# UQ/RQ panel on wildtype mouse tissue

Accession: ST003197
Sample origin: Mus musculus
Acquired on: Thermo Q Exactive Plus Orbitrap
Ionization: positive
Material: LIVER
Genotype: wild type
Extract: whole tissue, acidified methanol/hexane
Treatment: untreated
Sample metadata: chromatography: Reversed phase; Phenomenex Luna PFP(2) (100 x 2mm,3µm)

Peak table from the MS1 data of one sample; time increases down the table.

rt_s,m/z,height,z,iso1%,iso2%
579,877.726,1.7e4,-,-,-
579,837.614,1.6e4,-,-,-
579,769.577,1.9e4,-,-,-
579,880.630,1.6e4,-,-,-
580,947.697,1.9e4,-,-,-
580,791.556,1.5e4,-,-,-
580,642.513,1.6e4,-,-,-
580,925.705,3.3e4,-,-,-
580,949.685,1.9e4,-,-,-
580,890.666,2.3e4,-,-,-
580,926.696,2.1e4,-,-,-
580,901.671,1.5e4,-,-,-
580,953.732,1.7e4,1,67,-
580,871.734,3.1e4,-,-,-
580,879.625,3.0e4,-,-,-
581,726.456,1.8e4,-,-,-
581,677.484,1.6e4,-,-,-
581,940.744,2.7e4,-,-,-
581,621.435,2.3e4,-,-,-
581,658.511,1.9e4,-,-,-
581,925.695,3.3e4,-,-,-
581,879.646,2.1e4,-,-,-
581,810.577,1.8e4,-,-,-
581,858.676,1.8e4,1,82,-
581,635.462,1.7e4,-,-,-
581,640.591,1.6e4,1,37,-
581,629.472,1.9e4,-,-,-
581,914.722,3.3e4,-,-,-
581,839.672,2.4e4,-,-,-
581,949.697,1.9e4,-,-,-
581,799.585,1.8e4,-,-,-
581,605.420,1.8e4,-,-,-
581,688.530,1.8e4,-,-,-
581,693.478,1.6e4,-,-,-
581,773.562,1.6e4,-,-,-
581,880.642,1.6e4,-,-,-
582,649.442,2.1e4,-,-,-
582,608.391,1.6e4,-,-,-
582,653.464,1.6e4,-,-,-
582,650.436,2.6e4,-,-,-
582,679.481,2.5e4,-,-,-
582,872.751,2.3e4,-,-,-
582,888.761,2.2e4,-,-,-
582,676.449,2.0e4,-,-,-
582,841.686,1.7e4,-,-,-
582,815.521,3.9e4,-,-,-
582,652.451,3.7e4,1,43,-
582,604.536,3.6e4,-,-,-
582,898.768,3.4e4,-,-,-
582,866.685,3.0e4,-,-,-
582,833.438,3.0e4,-,-,-
582,748.546,2.7e4,1,47,-
582,794.431,2.7e4,-,-,-
582,831.577,2.2e4,-,-,-
582,961.407,2.0e4,-,-,-
582,981.393,2.0e4,-,-,-
582,734.558,1.9e4,-,-,-
582,899.744,1.8e4,-,-,-
582,702.536,1.6e4,-,-,-
582,773.586,3.4e4,-,-,-
582,839.460,2.8e4,-,-,-
582,925.498,2.4e4,-,-,-
582,929.466,2.3e4,-,-,-
582,818.578,2.1e4,-,-,-
582,894.488,2.1e4,-,-,-
582,632.644,1.7e4,-,-,-
582,897.498,1.7e4,-,-,-
583,901.472,3.5e4,-,-,-
583,923.747,3.1e4,-,-,-
583,803.492,2.8e4,-,-,-
583,984.410,2.5e4,1,85,-
583,603.309,2.4e4,-,-,-
583,774.577,2.2e4,-,-,-
583,927.475,2.2e4,-,-,-
583,619.144,1.8e4,-,-,-
583,628.005,1.7e4,-,-,-
583,605.781,1.6e4,-,-,-
583,796.430,3.2e4,-,-,-
583,651.443,2.3e4,-,-,-
583,606.793,2.2e4,-,-,-
583,658.697,1.8e4,-,-,-
583,948.498,1.7e4,-,-,-
583,620.148,1.6e4,-,-,-
583,771.432,1.5e4,-,-,-
583,974.396,3.2e4,-,-,-
583,787.632,3.1e4,-,-,-
583,912.742,2.8e4,-,-,-
583,856.991,2.0e4,-,-,-
583,969.391,1.9e4,-,-,-
583,872.737,1.9e4,-,-,-
583,622.740,1.7e4,-,-,-
583,665.456,1.5e4,-,-,-
583,629.561,2.6e4,-,-,-
583,950.413,2.4e4,-,-,-
583,845.464,2.0e4,-,-,-
583,975.426,1.9e4,-,-,-
583,679.702,1.9e4,-,-,-
583,638.650,1.8e4,-,-,-
583,906.490,1.7e4,-,-,-
583,648.675,2.8e4,-,-,-
583,676.683,2.6e4,-,-,-
583,621.746,2.5e4,-,-,-
583,891.483,2.4e4,1,72,102
583,831.567,2.2e4,-,-,-
583,623.744,2.1e4,1,63,-
583,610.745,2.1e4,2,47,-
583,630.778,2.1e4,-,-,-
583,841.968,2.0e4,2,101,-
583,855.478,1.9e4,-,-,-
583,707.365,1.7e4,-,-,-
583,987.437,1.6e4,-,-,-
583,699.745,1.6e4,-,-,-
583,602.798,1.5e4,-,-,-
583,657.985,2.2e4,-,-,-
583,654.769,1.9e4,-,-,-
583,647.673,1.8e4,-,-,-
583,691.727,1.7e4,-,-,-
583,631.779,3.3e4,-,-,-
583,622.749,2.8e4,-,-,-
583,663.337,2.5e4,-,-,-
584,619.310,2.8e4,-,-,-
584,636.771,1.8e4,-,-,-
584,604.783,1.6e4,-,-,-
584,637.653,1.6e4,-,-,-
584,932.464,2.3e4,-,-,-
584,880.991,1.9e4,-,-,-
584,603.795,1.8e4,-,-,-
584,702.189,1.7e4,-,-,-
584,935.410,3.1e4,-,-,-
584,874.476,3.0e4,-,-,-
584,871.717,1.7e4,-,-,-
584,779.576,3.7e4,-,-,-
584,902.472,3.3e4,-,-,-
584,861.986,1.9e4,-,-,-
584,641.363,1.9e4,-,-,-
584,824.034,1.7e4,-,-,-
584,887.979,1.7e4,-,-,-
584,998.414,1.7e4,-,-,-
584,816.022,1.6e4,-,-,-
584,731.566,1.6e4,-,-,-
584,969.381,2.9e4,-,-,-
584,981.380,2.5e4,-,-,-
584,955.434,2.3e4,-,-,-
584,632.643,1.8e4,2,72,-
584,617.149,1.6e4,-,-,-
584,619.774,1.5e4,-,-,-
584,860.959,3.0e4,-,-,-
584,903.978,2.7e4,2,117,-
584,981.397,2.5e4,-,-,-
584,831.982,2.3e4,-,-,-
584,875.979,2.2e4,-,-,-
584,967.403,2.1e4,-,-,-
584,798.590,2.1e4,-,-,-
584,872.988,1.8e4,-,-,-
584,919.957,1.7e4,-,-,-
585,865.978,3.7e4,-,-,-
585,754.562,3.4e4,-,-,-
585,853.974,3.3e4,-,-,-
585,805.551,3.3e4,-,-,-
585,841.969,3.1e4,2,71,-
585,855.990,3.1e4,-,-,-
585,845.460,2.7e4,-,-,-
585,840.955,2.6e4,-,-,-
585,870.720,2.5e4,-,-,-
585,961.379,2.2e4,1,91,-
585,948.497,2.1e4,-,-,-
585,799.038,1.9e4,-,-,-
585,914.967,1.8e4,-,-,-
585,888.976,1.8e4,-,-,-
585,894.469,3.9e4,-,-,-
585,891.474,3.9e4,-,-,-
585,802.018,3.8e4,-,-,-
585,871.469,3.5e4,-,-,-
585,841.957,2.9e4,2,109,-
585,862.987,2.8e4,-,-,-
585,863.970,2.7e4,-,-,-
585,833.450,2.7e4,-,-,-
585,855.975,2.6e4,-,-,-
585,879.987,2.6e4,-,-,-
585,773.584,2.5e4,-,-,-
585,603.806,2.3e4,-,-,-
585,869.977,2.3e4,-,-,-
585,847.970,2.2e4,-,-,-
585,894.978,2.0e4,-,-,-
585,857.988,2.0e4,-,-,-
585,902.979,1.9e4,-,-,-
585,837.972,1.8e4,-,-,-
585,991.407,1.5e4,-,-,-
585,801.487,3.7e4,-,-,-
585,855.461,3.4e4,-,-,-
585,864.971,3.3e4,-,-,-
585,843.967,2.6e4,-,-,-
585,685.421,2.4e4,-,-,-
585,872.974,2.1e4,2,165,-
585,726.510,2.1e4,-,-,-
585,830.978,1.6e4,-,-,-
585,882.471,3.8e4,-,-,-
585,889.474,3.0e4,-,-,-
585,852.965,2.8e4,-,-,-
585,867.971,2.7e4,-,-,-
585,921.374,2.6e4,-,-,-
585,844.976,2.5e4,1,67,-
585,883.974,2.2e4,1,77,-
585,894.717,2.0e4,-,-,-
585,968.394,2.0e4,-,-,-
585,827.995,1.9e4,-,-,-
585,796.018,1.8e4,-,-,-
585,820.951,1.8e4,-,-,-
585,834.959,1.6e4,-,-,-
585,729.560,1.6e4,-,-,-
585,839.951,3.2e4,-,-,-
585,928.478,3.1e4,-,-,-
585,980.375,3.0e4,-,-,-
585,821.947,3.0e4,-,-,-
585,787.610,2.9e4,-,-,-
585,868.980,2.7e4,-,-,-
585,866.976,2.7e4,-,-,-
585,787.020,2.6e4,-,-,-
585,854.975,2.6e4,-,-,-
585,856.972,2.5e4,-,-,-
585,859.966,2.4e4,-,-,-
585,891.971,2.2e4,-,-,-
585,806.985,2.1e4,-,-,-
585,892.974,2.1e4,-,-,-
585,880.477,3.6e4,2,68,-
585,818.437,3.0e4,-,-,-
585,836.964,2.4e4,-,-,-
585,931.459,1.9e4,-,-,-
585,899.962,1.9e4,-,-,-
585,779.993,1.8e4,-,-,-
585,730.552,3.3e4,1,47,-
585,811.033,3.1e4,-,-,-
585,821.935,3.0e4,-,-,-
585,719.540,2.7e4,-,-,-
585,882.967,2.7e4,-,-,-
585,788.635,2.5e4,-,-,-
585,857.966,2.3e4,-,-,-
585,890.971,1.9e4,-,-,-
585,801.006,1.8e4,-,-,-
585,798.020,1.8e4,-,-,-
586,892.469,3.8e4,-,-,-
586,946.493,3.6e4,-,-,-
586,791.992,3.0e4,-,-,-
586,843.474,3.0e4,-,-,-
586,806.011,2.9e4,-,-,-
586,914.447,2.6e4,-,-,-
586,855.986,2.5e4,-,-,-
586,775.519,2.4e4,-,-,-
586,827.002,2.3e4,-,-,-
586,817.010,2.1e4,-,-,-
586,903.971,1.9e4,-,-,-
586,862.976,1.8e4,-,-,-
586,799.525,1.8e4,-,-,-
586,881.476,3.8e4,2,61,-
586,947.507,3.5e4,-,-,-
586,929.474,3.4e4,-,-,-
586,806.002,2.2e4,-,-,-
586,702.535,2.1e4,-,-,-
586,786.022,2.0e4,-,-,-
586,870.981,1.8e4,-,-,-
586,877.979,1.7e4,-,-,-
586,779.588,3.3e4,-,-,-
586,728.557,3.0e4,-,-,-
586,850.979,2.6e4,-,-,-
586,940.455,2.5e4,-,-,-
586,844.474,2.8e4,-,-,-
586,923.487,2.3e4,-,-,-
586,720.552,2.1e4,-,-,-
586,893.710,2.0e4,-,-,-
586,776.007,1.9e4,-,-,-
586,875.975,1.5e4,-,-,-
586,773.598,3.3e4,-,-,-
586,723.511,2.8e4,-,-,-
586,749.530,1.6e4,-,-,-
586,796.006,1.5e4,-,-,-
587,892.458,3.6e4,-,-,-
587,891.462,3.0e4,-,-,-
587,781.012,2.9e4,-,-,-
587,940.472,2.7e4,-,-,-
587,800.500,2.6e4,-,-,-
587,717.526,1.7e4,-,-,-
587,890.459,3.2e4,-,-,-
587,918.471,2.6e4,-,-,-
587,939.452,2.2e4,-,-,-
587,905.452,2.1e4,-,-,-
587,848.976,1.9e4,-,-,-
587,915.457,3.4e4,-,-,-
587,754.571,3.4e4,-,-,-
587,876.467,3.3e4,-,-,-
587,906.467,3.2e4,-,-,-
587,748.530,2.8e4,-,-,-
587,946.481,2.4e4,-,-,-
587,800.495,2.3e4,-,-,-
587,818.579,2.0e4,-,-,-
587,837.943,1.9e4,-,-,-
587,758.854,1.9e4,-,-,-
587,833.460,1.8e4,-,-,-
587,829.544,3.2e4,-,-,-
587,813.012,2.9e4,-,-,-
587,734.565,2.9e4,-,-,-
587,838.432,2.7e4,-,-,-
587,707.364,1.7e4,-,-,-
587,881.492,3.8e4,-,-,-
587,863.444,3.4e4,-,-,-
587,789.009,2.6e4,-,-,-
587,929.463,1.9e4,-,-,-
587,819.435,3.4e4,-,-,-
587,904.586,2.3e4,-,-,-
587,827.484,2.1e4,-,-,-
587,798.590,1.7e4,-,-,-
587,895.468,1.5e4,-,-,-
587,801.508,2.7e4,-,-,-
588,858.958,1.5e4,-,-,-
588,803.476,3.4e4,-,-,-
588,881.520,3.5e4,-,-,-
588,652.535,2.6e4,1,62,-
588,951.322,1.7e4,-,-,-
588,830.571,3.1e4,-,-,-
588,910.529,2.5e4,-,-,-
588,743.546,2.3e4,-,-,-
588,825.476,1.8e4,-,-,-
588,947.495,1.8e4,-,-,-
588,726.515,1.5e4,-,-,-
588,861.421,3.0e4,-,-,-
588,840.446,2.7e4,-,-,-
588,703.540,1.7e4,-,-,-
588,724.524,1.5e4,-,-,-
588,946.302,2.5e4,-,-,-
588,867.457,1.9e4,-,-,-
588,949.318,1.8e4,1,93,-
588,815.536,1.7e4,-,-,-
588,984.301,1.7e4,-,-,-
588,977.350,1.6e4,-,-,-
588,986.301,1.6e4,-,-,-
589,949.300,2.1e4,-,-,-
589,927.488,1.5e4,-,-,-
589,861.447,2.8e4,-,-,-
589,831.435,1.8e4,-,-,-
589,788.637,1.5e4,-,-,-
589,917.459,1.6e4,-,-,-
589,602.521,3.4e4,-,-,-
589,939.477,2.7e4,-,-,-
589,877.420,2.0e4,-,-,-
589,985.291,1.9e4,-,-,-
589,630.553,3.2e4,-,-,-
589,983.283,2.8e4,-,-,-
589,947.316,2.7e4,-,-,-
589,879.413,2.2e4,-,-,-
589,773.586,1.9e4,-,-,-
589,871.464,1.6e4,-,-,-
589,974.338,1.5e4,-,-,-
589,753.540,3.5e4,-,-,-
589,981.298,1.9e4,-,-,-
590,878.416,2.2e4,1,77,-
590,819.442,2.1e4,-,-,-
590,914.454,2.9e4,-,-,-
590,847.459,2.0e4,-,-,-
590,883.443,2.0e4,-,-,-
590,926.497,1.6e4,-,-,-
590,853.428,2.9e4,-,-,-
590,890.443,2.8e4,-,-,-
590,884.447,1.8e4,-,-,-
590,982.285,3.2e4,-,-,-
590,980.279,3.0e4,-,-,-
590,948.306,2.8e4,-,-,-
590,756.414,1.6e4,-,-,-
590,980.290,2.9e4,-,-,-
590,862.427,2.5e4,-,-,-
590,984.287,2.5e4,-,-,-
590,823.435,1.7e4,-,-,-
590,815.537,1.7e4,-,-,-
590,793.998,1.5e4,-,-,-
590,823.448,1.7e4,-,-,-
591,882.427,3.8e4,-,-,-
591,830.420,1.9e4,-,-,-
591,889.589,3.4e4,-,-,-
591,838.578,3.4e4,-,-,-
591,769.920,1.6e4,-,-,-
591,946.310,3.6e4,-,-,-
591,775.396,2.7e4,-,-,-
591,824.466,1.7e4,-,-,-
591,925.508,2.2e4,-,-,-
591,984.298,1.6e4,-,-,-
591,876.412,3.2e4,-,-,-
592,944.318,3.2e4,1,67,-
592,878.389,2.6e4,-,-,-
592,939.487,2.1e4,-,-,-
592,924.491,2.0e4,-,-,-
592,907.508,1.8e4,-,-,-
592,805.545,1.6e4,-,-,-
592,885.568,3.4e4,-,-,-
592,873.461,2.3e4,-,-,-
592,860.549,2.0e4,-,-,-
592,768.915,1.7e4,2,101,-
592,948.317,1.6e4,-,-,-
592,891.469,2.1e4,-,-,-
592,905.591,1.7e4,-,-,-
592,813.008,2.0e4,-,-,-
592,915.467,2.0e4,-,-,-
593,786.621,3.1e4,-,-,-
